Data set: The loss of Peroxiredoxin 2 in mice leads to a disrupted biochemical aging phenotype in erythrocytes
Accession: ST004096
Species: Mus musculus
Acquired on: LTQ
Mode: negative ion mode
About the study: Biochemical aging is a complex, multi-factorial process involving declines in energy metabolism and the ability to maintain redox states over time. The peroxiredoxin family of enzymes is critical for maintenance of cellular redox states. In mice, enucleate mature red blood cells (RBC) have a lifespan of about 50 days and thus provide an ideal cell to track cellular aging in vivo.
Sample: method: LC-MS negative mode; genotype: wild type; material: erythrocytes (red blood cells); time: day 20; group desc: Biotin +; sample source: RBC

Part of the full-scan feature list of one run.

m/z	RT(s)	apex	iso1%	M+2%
280.5	4	1.4e3	-	-
218.1	6	1.1e3	-	-
222.3	8	1.6e3	-	-
261.2	15	1.1e3	-	-
372.5	16	1.4e3	-	-
246.4	16	1.2e3	-	-
244.3	17	1.1e3	-	-
236.5	18	9.9e2	-	-
224.0	21	9.8e2	-	-
315.1	21	9.7e2	-	-
372.8	22	1.1e3	-	-
266.5	23	1.1e3	-	-
246.2	23	1.6e3	-	-
206.3	23	1.0e3	-	-
246.0	24	9.6e2	-	-
120.4	24	2.6e3	-	-
295.1	25	9.8e2	-	-
271.2	26	1.3e3	-	-
244.3	27	1.2e3	-	-
372.4	27	1.1e3	-	-
278.5	28	1.5e3	-	-
350.8	29	9.3e2	-	-
295.3	32	1.0e3	-	-
365.0	33	1.2e4	17	11
823.2	33	1.6e3	-	-
369.1	33	3.8e3	-	-
344.7	33	1.7e3	14	13
805.0	33	1.5e3	-	-
474.1	33	1.3e3	-	-
324.8	33	1.1e3	-	-
432.8	34	6.0e3	-	-
604.6	34	3.0e3	13	-
309.0	34	2.6e3	-	-
191.0	34	9.9e3	16	-
352.9	34	9.7e3	-	-
334.9	34	2.4e3	-	-
540.9	34	1.9e3	-	-
422.1	34	1.3e3	-	-
522.0	35	6.7e3	-	-
636.4	35	2.3e3	-	-
376.8	35	2.1e3	-	-
665.1	35	1.6e3	-	-
556.9	35	1.6e3	-	-
556.2	35	1.6e3	-	-
272.1	35	1.0e3	-	-
524.8	35	3.0e3	-	-
285.9	35	1.3e3	-	-
233.1	35	1.2e3	-	-
338.1	36	1.1e4	-	-
444.9	36	4.8e3	-	-
288.2	36	2.3e3	-	-
621.8	36	2.1e3	-	-
208.2	36	1.6e3	-	-
434.7	36	1.4e3	-	-
573.9	36	1.1e3	-	-
271.2	36	9.6e2	-	-
385.0	36	9.4e2	-	-
289.1	36	1.0e4	-	-
478.6	36	7.4e3	-	-
460.7	36	7.2e3	-	-
451.8	36	6.2e3	-	-
526.6	36	5.9e3	-	-
372.9	36	4.7e3	-	-
714.6	36	4.4e3	-	-
120.3	36	4.0e3	-	-
436.8	36	3.9e3	-	-
452.7	36	3.5e3	-	-
429.0	36	3.4e3	28	-
446.9	36	3.4e3	-	-
747.7	36	3.0e3	-	-
528.8	36	2.8e3	-	-
478.0	36	2.7e3	-	-
558.4	36	2.7e3	-	-
470.7	36	2.6e3	-	-
534.7	36	1.9e3	-	-
404.8	36	1.9e3	-	-
502.8	36	1.6e3	-	-
263.2	36	1.5e3	-	-
640.5	36	1.4e3	-	-
443.2	36	1.3e3	-	-
720.7	36	1.3e3	-	-
820.2	36	1.3e3	-	-
278.1	36	1.2e3	-	-
366.8	36	1.1e4	-	-
117.1	36	9.9e3	-	-
748.5	36	7.3e3	-	-
552.0	36	7.2e3	-	-
484.6	36	6.7e3	-	-
480.6	36	5.7e3	-	-
528.3	36	3.7e3	-	-
544.7	36	3.7e3	-	-
500.6	36	3.6e3	-	-
562.5	36	3.5e3	-	-
846.4	36	3.4e3	34	19
529.9	36	3.3e3	17	-
631.9	36	3.0e3	35	-
549.9	36	2.8e3	-	-
698.3	36	2.0e3	-	-
525.9	36	1.7e3	-	-
349.1	36	1.7e3	-	-
374.9	36	1.2e3	-	-
614.8	36	1.1e3	-	-
639.7	36	9.9e2	-	-
664.3	36	9.3e2	-	-
187.0	37	1.2e4	-	-
269.0	37	7.6e3	-	-
560.6	37	6.8e3	-	-
522.5	37	6.4e3	-	-
616.6	37	5.9e3	31	-
386.9	37	5.9e3	-	-
333.9	37	4.2e3	-	-
624.2	37	3.7e3	-	-
582.5	37	2.7e3	-	-
431.0	37	2.5e3	-	-
232.0	37	2.1e3	-	-
536.8	37	1.8e3	-	-
605.7	37	1.7e3	-	-
658.0	37	1.6e3	-	-
658.5	37	1.5e3	-	-
588.5	37	1.3e3	-	-
646.8	37	1.3e3	-	-
235.0	37	1.2e3	-	-
252.5	37	1.3e4	-	-
355.1	37	5.9e3	-	-
402.8	37	3.7e3	-	-
799.1	37	2.0e3	-	-
646.4	37	1.9e3	-	-
210.2	37	1.7e3	-	-
745.7	37	1.3e3	-	-
702.7	37	1.2e3	-	-
724.4	37	9.5e2	-	-
282.2	38	7.7e3	-	-
257.2	38	2.4e3	-	-
376.9	38	2.2e3	-	-
562.0	38	2.1e3	-	-
550.7	38	2.1e3	-	-
293.7	38	5.2e3	-	-
442.1	38	5.0e3	-	-
805.9	38	3.7e3	-	-
240.2	38	3.0e3	-	-
204.2	38	3.0e3	-	-
496.4	38	2.9e3	-	-
904.5	38	2.5e3	-	-
287.1	38	2.2e3	-	-
402.1	38	2.1e3	-	-
188.1	38	1.9e3	-	-
316.1	38	1.4e3	-	-
378.7	38	1.1e3	-	-
244.1	39	1.2e4	-	-
341.8	39	9.8e3	-	-
296.9	39	7.4e3	22	-
353.0	39	6.3e3	-	-
367.1	39	2.3e3	-	-
336.0	39	2.2e3	-	-
322.0	39	1.8e3	-	-
225.1	39	1.7e3	-	-
379.1	39	1.1e3	-	-
168.1	39	7.7e3	-	-
131.1	39	7.6e3	-	-
340.1	39	5.9e3	-	-
622.0	39	5.3e3	-	-
249.2	39	4.6e3	-	-
264.4	39	3.8e3	-	-
457.2	39	3.6e3	-	-
114.0	39	3.0e3	-	-
274.2	39	2.6e3	-	-
445.1	39	2.5e3	-	-
236.4	39	1.8e3	-	-
226.1	39	1.8e3	-	-
329.8	39	1.1e4	-	-
435.2	39	1.1e4	-	-
248.3	39	9.0e3	-	-
543.1	39	2.2e3	-	-
439.9	39	1.9e3	-	-
379.8	40	9.2e3	-	-
181.1	40	9.7e3	-	-
549.8	41	1.2e4	-	-
628.5	41	1.2e4	-	-
413.8	41	1.2e4	-	-
786.2	41	1.1e4	-	-
734.4	41	1.1e4	-	-
499.8	41	1.1e4	-	-
561.5	41	1.1e4	-	-
386.8	41	1.1e4	-	-
378.7	41	9.6e3	-	-
686.3	41	9.5e3	-	-
623.1	41	7.6e3	-	-
298.9	41	6.9e3	-	-
847.5	41	1.3e4	-	-
757.6	41	1.2e4	-	-
877.6	41	1.2e4	-	-
735.4	41	1.2e4	-	-
507.5	41	1.2e4	-	-
422.8	41	1.2e4	-	-
478.4	41	1.1e4	-	-
773.5	41	1.1e4	-	-
667.7	41	1.1e4	-	-
744.3	41	1.1e4	-	-
116.2	41	1.0e4	-	-
701.4	41	1.0e4	-	-
